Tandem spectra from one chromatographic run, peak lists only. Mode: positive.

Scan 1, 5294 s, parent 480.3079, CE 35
(339.2981,512)|(340.3483,536)|(419.1440,51)|(420.1921,69)|(462.2454,750)|(463.2092,1000)

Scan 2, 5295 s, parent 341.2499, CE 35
(247.2059,41)|(305.3787,42)|(323.2247,1000)

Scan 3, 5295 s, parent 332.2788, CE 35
(149.0796,344)|(184.1826,414)|(225.1841,126)|(227.2113,468)|(279.2580,1000)|(282.9298,156)|
(297.3445,491)|(315.2992,859)

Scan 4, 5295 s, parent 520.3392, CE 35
(184.0484,225)|(441.6876,58)|(502.3537,75)|(503.4728,1000)

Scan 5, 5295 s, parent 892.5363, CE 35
(373.3076,85)|(491.2762,70)|(506.9881,44)|(548.9325,51)|(567.0205,47)|(593.0548,145)|
(637.1350,53)|(681.0335,103)|(698.0767,55)|(734.9005,65)|(743.4990,55)|(831.2581,52)|
(874.7448,129)|(875.3996,1000)

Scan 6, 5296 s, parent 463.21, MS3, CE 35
(175.0466,44)|(248.2312,45)|(266.2292,269)|(279.8710,56)|(309.3176,107)|(365.4807,60)|
(419.2229,173)|(420.1288,1000)|(434.3288,107)|(445.3011,99)

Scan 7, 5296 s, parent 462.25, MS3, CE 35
(154.9880,57)|(265.3186,234)|(308.2672,260)|(339.5025,78)|(419.2362,1000)

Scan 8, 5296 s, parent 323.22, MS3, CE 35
(135.2873,95)|(147.1643,101)|(169.0862,308)|(171.1578,73)|(183.1924,1000)|(197.0899,437)|
(223.3767,72)|(233.2173,72)|(244.4688,137)|(245.2596,155)|(247.3455,245)|(287.2465,97)|
(295.3849,167)|(305.3549,771)

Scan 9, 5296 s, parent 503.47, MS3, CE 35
(163.9714,185)|(221.1435,135)|(288.5685,109)|(357.8795,148)|(443.8884,107)|(444.5265,1000)

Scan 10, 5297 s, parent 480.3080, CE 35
(339.3287,410)|(419.2003,41)|(420.1207,90)|(462.2924,717)|(463.3175,1000)

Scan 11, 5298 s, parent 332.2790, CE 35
(145.0236,485)|(148.9271,542)|(163.1568,222)|(197.1721,173)|(249.2183,373)|(283.2347,558)|
(285.9135,374)|(313.9140,1000)|(315.1324,695)

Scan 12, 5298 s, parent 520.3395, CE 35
(184.1293,119)|(503.3495,1000)

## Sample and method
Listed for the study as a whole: food metagenome, blank sample
Instrument: LTQ-FT (Thermo Fisher Scientific)
Run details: organism: food metagenome; food: Liquid milk
Title: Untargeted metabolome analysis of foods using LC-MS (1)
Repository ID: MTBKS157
